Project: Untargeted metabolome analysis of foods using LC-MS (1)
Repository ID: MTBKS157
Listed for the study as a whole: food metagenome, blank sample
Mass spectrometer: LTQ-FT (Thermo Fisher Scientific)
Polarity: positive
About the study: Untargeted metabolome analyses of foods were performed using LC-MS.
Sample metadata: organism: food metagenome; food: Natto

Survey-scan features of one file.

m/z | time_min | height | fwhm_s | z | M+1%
1039.713 | 98.68 | 6.0e5 | 52 | 1 | 57
1009.617 | 98.82 | 7.5e5 | 42 | 1 | 51
1008.708 | 98.88 | 4.1e5 | 33 | 1 | 56
1109.760 | 98.97 | 4.3e5 | 23 | 1 | 61
384.311 | 99.31 | 2.8e5 | 9 | 1 | 18
1024.696 | 99.37 | 2.3e5 | 17 | - | -
1157.804 | 99.46 | 5.9e5 | 28 | 1 | 58
1126.758 | 99.70 | 3.3e5 | 32 | - | -
1141.776 | 99.83 | 3.9e5 | 28 | 1 | 56
994.596 | 99.92 | 4.2e5 | 24 | 1 | 46
1025.690 | 99.92 | 2.8e5 | 18 | 1 | 51
1030.646 | 100.11 | 2.7e5 | 18 | 1 | 57
1039.706 | 100.13 | 4.9e5 | 22 | 1 | 51
1046.619 | 100.13 | 2.9e5 | 16 | 1 | 50
1036.693 | 100.29 | 7.1e5 | 16 | 1 | 53
1053.721 | 100.29 | 2.9e5 | 16 | 1 | 51
1068.721 | 100.32 | 3.3e5 | 19 | 1 | 56
1060.635 | 100.35 | 2.3e5 | 12 | 1 | 50
1044.660 | 100.35 | 2.3e5 | 14 | 1 | 57
1040.634 | 100.40 | 7.0e5 | 10 | 1 | 49
372.311 | 100.40 | 3.1e5 | 17 | 1 | 15
639.507 | 100.40 | 2.1e5 | 10 | 1 | 28
1039.707 | 100.81 | 5.0e5 | 10 | 1 | 48
1008.612 | 100.83 | 5.9e5 | 10 | 1 | 49
1109.756 | 100.98 | 4.2e5 | 20 | 1 | 60
1022.575 | 101.01 | 4.8e5 | 24 | 1 | 59
1024.635 | 101.12 | 6.3e5 | 25 | 1 | 18
1067.743 | 101.23 | 2.2e5 | 47 | - | -
1082.741 | 101.29 | 2.4e5 | 12 | 1 | 57
1038.713 | 101.34 | 3.3e5 | 10 | - | -
1123.770 | 101.49 | 4.2e5 | 13 | 1 | 66
1109.755 | 101.61 | 2.7e5 | 18 | 1 | 66
1054.652 | 102.03 | 4.4e5 | 14 | 1 | 56
1044.662 | 102.23 | 3.1e5 | 10 | 1 | 51
1058.679 | 102.29 | 5.3e5 | 11 | 1 | 54
1022.626 | 102.29 | 5.2e5 | 9 | 1 | 43
1348.990 | 102.29 | 4.0e5 | 9 | 1 | 75
1074.654 | 102.29 | 3.7e5 | 15 | 1 | 60
1153.778 | 102.29 | 2.3e5 | 11 | 1 | 63
1167.795 | 102.32 | 4.5e5 | 10 | 1 | 67
1123.769 | 102.42 | 7.1e5 | 10 | 1 | 60
1123.769 | 102.78 | 7.4e5 | 10 | 1 | 63
1036.640 | 102.82 | 6.3e5 | 19 | - | -
1058.680 | 102.97 | 2.1e5 | 14 | 1 | 47
1123.764 | 103.28 | 7.9e5 | 15 | 1 | 65
1109.751 | 103.28 | 2.4e5 | 15 | 1 | 55
1022.626 | 103.40 | 3.7e5 | 34 | 1 | 53
1082.758 | 103.47 | 6.2e5 | 35 | - | -
1095.773 | 103.47 | 1.9e5 | 21 | 1 | 54
1137.784 | 103.65 | 2.7e5 | 18 | 1 | 60
1036.639 | 103.74 | 4.1e5 | 24 | 1 | 75
1058.677 | 103.86 | 3.9e5 | 24 | 1 | 54
1074.652 | 103.86 | 2.6e5 | 30 | 1 | 52
1072.694 | 104.11 | 1.9e5 | 15 | 1 | 65
1095.771 | 104.23 | 4.5e5 | 16 | 1 | 60
1123.768 | 104.48 | 3.1e5 | 17 | 1 | 56
1036.641 | 104.52 | 5.4e5 | 34 | 1 | 54
1022.682 | 104.64 | 3.0e5 | 17 | 1 | 52
1058.678 | 104.70 | 2.9e5 | 16 | 1 | 61
1074.653 | 104.70 | 2.0e5 | 14 | 1 | 55
1072.691 | 104.87 | 5.8e5 | 17 | 1 | 56
1088.666 | 104.87 | 3.2e5 | 17 | 1 | 54
1050.650 | 104.90 | 2.9e5 | 15 | 1 | 59
282.279 | 104.96 | 4.6e5 | 9 | 1 | 15
1064.725 | 104.99 | 2.5e5 | 7 | 1 | 60
